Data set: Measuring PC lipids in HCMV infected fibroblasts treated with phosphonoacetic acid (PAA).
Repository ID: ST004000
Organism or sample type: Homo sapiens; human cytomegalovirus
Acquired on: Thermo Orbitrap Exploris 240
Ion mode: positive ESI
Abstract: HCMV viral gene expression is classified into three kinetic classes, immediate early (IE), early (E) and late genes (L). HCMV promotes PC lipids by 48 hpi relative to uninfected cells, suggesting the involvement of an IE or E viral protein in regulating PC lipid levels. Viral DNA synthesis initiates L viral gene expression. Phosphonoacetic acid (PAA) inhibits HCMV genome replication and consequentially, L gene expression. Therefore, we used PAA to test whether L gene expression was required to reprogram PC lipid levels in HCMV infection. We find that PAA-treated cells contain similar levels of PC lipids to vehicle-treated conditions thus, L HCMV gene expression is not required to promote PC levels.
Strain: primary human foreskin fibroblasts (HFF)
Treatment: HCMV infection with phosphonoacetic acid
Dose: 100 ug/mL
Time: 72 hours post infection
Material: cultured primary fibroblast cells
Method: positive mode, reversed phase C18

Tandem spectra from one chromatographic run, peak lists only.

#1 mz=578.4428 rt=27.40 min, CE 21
strong (>30%): 65.010 92.860 121.898 158.964 238.264 257.211 329.118 575.565

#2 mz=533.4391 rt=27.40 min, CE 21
strong (>30%): 142.123 413.266
medium (5-30%): 71.081 413.810

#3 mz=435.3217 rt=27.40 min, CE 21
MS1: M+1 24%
strong (>30%): 63.066 82.876 164.921 178.922 324.804 392.289

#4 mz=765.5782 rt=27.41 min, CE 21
strong (>30%): 102.128 765.577
medium (5-30%): 93.951 211.929 527.099 584.613 614.718

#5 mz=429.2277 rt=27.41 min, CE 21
strong (>30%): 68.916 73.956 92.041 359.029 388.081

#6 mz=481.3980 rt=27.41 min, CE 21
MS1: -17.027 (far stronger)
strong (>30%): 60.980 88.112 89.116 129.855 364.937
medium (5-30%): 56.975 307.729 457.365

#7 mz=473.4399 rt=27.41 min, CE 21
strong (>30%): 74.964 80.948 82.945 95.906 102.128 413.266

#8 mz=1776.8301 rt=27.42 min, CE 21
strong (>30%): 249.054 290.034 313.031 403.504 495.298 563.867 564.881 1039.352 1152.306 1210.210 1352.001 1515.583 1654.739 1728.629 1745.243 1746.371

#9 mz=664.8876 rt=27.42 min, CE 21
strong (>30%): 496.268 509.676 552.331 553.337 566.210 608.394
medium (5-30%): 105.949 151.973 184.130

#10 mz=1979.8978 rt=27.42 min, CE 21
strong (>30%): 157.913 158.833 170.644 202.538 215.624 319.446 340.898 470.321 487.103 832.386 891.918 899.567 1205.958 1690.894 1880.495

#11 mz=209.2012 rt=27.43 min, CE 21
strong (>30%): 209.201
medium (5-30%): 149.023
weak (<5%): 167.034 191.070 203.085

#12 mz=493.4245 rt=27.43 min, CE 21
strong (>30%): 102.128
medium (5-30%): 103.131
weak (<5%): 85.101

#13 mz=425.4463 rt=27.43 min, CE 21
strong (>30%): 158.964
medium (5-30%): 64.977 90.977 235.155 288.922 369.277

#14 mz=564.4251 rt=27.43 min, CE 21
strong (>30%): 73.977 135.922 155.832 500.507 515.322

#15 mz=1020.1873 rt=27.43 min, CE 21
strong (>30%): 155.708 166.445 171.749 173.735 185.441 188.652 213.857 417.550 630.357 794.467

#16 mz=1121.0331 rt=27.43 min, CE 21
strong (>30%): 145.052 187.791 348.672 392.419 545.622 724.317

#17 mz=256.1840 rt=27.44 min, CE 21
strong (>30%): 256.184
medium (5-30%): 194.009
weak (<5%): 88.076

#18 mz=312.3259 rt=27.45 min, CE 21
strong (>30%): 312.326
weak (<5%): 58.894 59.953 61.992

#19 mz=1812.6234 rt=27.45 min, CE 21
strong (>30%): 161.066 164.878 195.844 251.321 307.993 384.581 393.293 421.495 471.024 501.943 538.104 540.140

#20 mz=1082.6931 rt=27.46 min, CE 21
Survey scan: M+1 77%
strong (>30%): 563.227 731.415 1082.693
medium (5-30%): 219.174 619.290 675.353 729.288 787.476
weak (<5%): 411.389 415.172 527.298 559.231 620.292 624.943 732.411 785.353 843.544

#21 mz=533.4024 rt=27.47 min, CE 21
strong (>30%): 142.123 413.267
medium (5-30%): 72.902 112.974 296.285 334.292 346.262 349.068 487.200 522.748

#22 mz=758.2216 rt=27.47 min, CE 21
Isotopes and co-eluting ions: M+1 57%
strong (>30%): 758.222
medium (5-30%): 149.045 184.073 221.084 281.051 299.062 341.018 355.070 359.029 415.037 429.089 503.107
weak (<5%): 135.889 174.125 225.043 239.095 294.063 314.742 341.802 344.978 406.189 668.528

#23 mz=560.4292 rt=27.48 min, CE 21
strong (>30%): 158.964 170.154 203.085
medium (5-30%): 81.896 85.927 216.886 342.261 413.268 506.709 532.883

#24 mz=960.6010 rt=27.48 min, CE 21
strong (>30%): 203.085
medium (5-30%): 103.576 106.200 110.524 111.826 122.990 179.416 368.470

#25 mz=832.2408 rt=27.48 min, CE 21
strong (>30%): 355.070 832.239
medium (5-30%): 100.041 103.892 149.045 158.964 185.188 221.084 222.010 239.095 270.179 271.992 281.051 299.062 382.109 413.266 415.037

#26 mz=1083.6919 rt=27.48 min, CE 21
strong (>30%): 203.085 1083.697
medium (5-30%): 146.822 183.991 222.946 271.330 353.834 370.993 563.227 564.231 619.290 620.294 675.352 676.353 730.291 731.417 732.419 745.359 786.354 788.477 1033.847

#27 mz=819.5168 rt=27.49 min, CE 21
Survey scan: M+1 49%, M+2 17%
strong (>30%): 429.240
medium (5-30%): 131.360 146.819 164.359 182.007 290.445 441.562

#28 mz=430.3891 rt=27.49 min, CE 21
strong (>30%): 60.081 158.964
medium (5-30%): 64.978 74.932 80.961 152.152 342.016 371.819 430.389

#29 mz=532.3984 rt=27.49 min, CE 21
strong (>30%): 142.123
medium (5-30%): 62.915 110.897 137.987 223.907 237.276 263.776 413.267

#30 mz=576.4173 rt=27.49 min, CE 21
strong (>30%): 88.112
medium (5-30%): 186.005 576.414
weak (<5%): 67.958 102.128 155.173

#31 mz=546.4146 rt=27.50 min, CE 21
strong (>30%): 156.138
medium (5-30%): 118.935 126.917 131.864 137.857 254.173 279.910

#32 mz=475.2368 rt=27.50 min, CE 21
strong (>30%): 335.117 353.127 475.236
medium (5-30%): 85.076 119.087 145.979 154.167 222.991 302.047 317.108

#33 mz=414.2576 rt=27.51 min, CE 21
strong (>30%): 301.141 302.144
medium (5-30%): 189.016

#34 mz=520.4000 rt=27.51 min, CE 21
strong (>30%): 81.096 82.954 134.049 230.053

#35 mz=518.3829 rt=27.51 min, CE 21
strong (>30%): 128.107
medium (5-30%): 91.921 235.880 317.941 328.194 518.377

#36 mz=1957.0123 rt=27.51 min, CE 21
strong (>30%): 175.760 222.004 299.888 655.257 685.715 815.174 937.366

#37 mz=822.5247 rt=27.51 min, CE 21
strong (>30%): 115.963 158.065 187.000 317.685 413.267

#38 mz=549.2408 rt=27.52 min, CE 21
strong (>30%): 413.266 549.239
medium (5-30%): 167.827 184.785 204.983 326.721 435.707

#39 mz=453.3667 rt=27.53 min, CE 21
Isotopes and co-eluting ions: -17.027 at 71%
strong (>30%): 60.081
medium (5-30%): 61.084 101.066 176.214 253.890 326.905 453.369

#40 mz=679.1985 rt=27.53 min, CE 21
strong (>30%): 413.266 679.197
medium (5-30%): 74.958 78.038 184.074 301.140 414.269 481.766 530.652 626.241

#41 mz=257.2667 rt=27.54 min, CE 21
strong (>30%): 257.267
weak (<5%): 101.922 124.851 135.117 150.178 194.009 196.005 196.882 203.086 227.821

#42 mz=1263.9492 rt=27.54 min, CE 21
strong (>30%): 181.417 183.732 235.105 355.910 875.536

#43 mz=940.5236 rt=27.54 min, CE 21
strong (>30%): 99.855 102.066 189.936 250.886 413.266 483.252 509.087 696.560

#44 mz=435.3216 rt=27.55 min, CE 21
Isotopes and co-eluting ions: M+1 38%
strong (>30%): 64.081 87.955 152.026 254.807 424.779 435.321

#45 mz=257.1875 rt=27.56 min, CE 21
strong (>30%): 257.188
weak (<5%): 79.015 83.927 129.148 195.012 196.005 240.108

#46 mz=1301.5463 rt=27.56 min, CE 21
strong (>30%): 163.445 165.754 504.837 582.310 1004.179

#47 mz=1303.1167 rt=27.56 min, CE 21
strong (>30%): 135.198 137.200 145.100 156.623 158.316 160.614 173.699 183.855 716.903

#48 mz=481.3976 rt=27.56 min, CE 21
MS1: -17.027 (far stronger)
strong (>30%): 75.000 88.112 89.116 211.769 254.145 413.267 481.396
medium (5-30%): 130.967

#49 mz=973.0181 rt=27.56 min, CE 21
strong (>30%): 106.236 205.769 268.453 655.877

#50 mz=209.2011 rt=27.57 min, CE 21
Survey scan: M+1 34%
strong (>30%): 209.201
medium (5-30%): 149.023
weak (<5%): 167.034 191.070

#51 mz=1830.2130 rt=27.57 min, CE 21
strong (>30%): 166.722 218.387 220.088 266.237 549.281 607.426 660.138 704.516 963.345 1070.006 1439.700

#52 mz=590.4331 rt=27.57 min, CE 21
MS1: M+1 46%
strong (>30%): 102.128
medium (5-30%): 85.035 103.131 106.942 112.981 153.984 230.987 240.767 285.895 290.312 423.681 438.453 554.615
weak (<5%): 104.141

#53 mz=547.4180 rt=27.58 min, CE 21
strong (>30%): 203.086
medium (5-30%): 60.081 84.969 136.063 201.012 278.163 313.724 401.695 446.769 489.592 526.172

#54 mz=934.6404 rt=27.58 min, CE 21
strong (>30%): 415.175 471.237 527.300 934.641
medium (5-30%): 528.304 563.227 581.237 583.365 619.289 637.302 675.351 693.362 731.414 749.427
weak (<5%): 108.979 117.156 121.117 150.176 155.087 219.175 415.777 472.238

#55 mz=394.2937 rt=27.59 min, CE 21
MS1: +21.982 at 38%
strong (>30%): 149.023 151.028 394.299
medium (5-30%): 72.089 98.966 150.027 180.944 197.077 302.238

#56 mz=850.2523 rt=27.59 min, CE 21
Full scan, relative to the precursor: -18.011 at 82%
strong (>30%): 355.070 371.102 429.086 850.254
medium (5-30%): 158.965 207.999 359.028 465.995 466.035 501.038 559.239 722.429

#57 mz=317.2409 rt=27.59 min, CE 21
strong (>30%): 102.128
medium (5-30%): 69.941 88.067 94.090 117.051 270.935 279.928 299.162

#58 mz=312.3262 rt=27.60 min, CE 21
strong (>30%): 312.326
weak (<5%): 57.991 164.163 174.216

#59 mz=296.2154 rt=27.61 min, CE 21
strong (>30%): 207.186 296.216
medium (5-30%): 125.107
weak (<5%): 90.977 151.859

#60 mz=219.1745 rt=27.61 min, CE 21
strong (>30%): 219.174
weak (<5%): 60.074 84.076 194.030

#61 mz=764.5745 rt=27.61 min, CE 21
strong (>30%): 102.128 764.575
medium (5-30%): 84.103 186.014 416.668 636.123 642.489

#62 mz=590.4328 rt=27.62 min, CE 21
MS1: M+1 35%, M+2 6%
strong (>30%): 102.128 103.131
medium (5-30%): 65.907 117.149 151.036 182.898 200.792 203.071 215.825

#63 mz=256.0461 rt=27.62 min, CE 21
strong (>30%): 194.009 256.046
medium (5-30%): 88.076
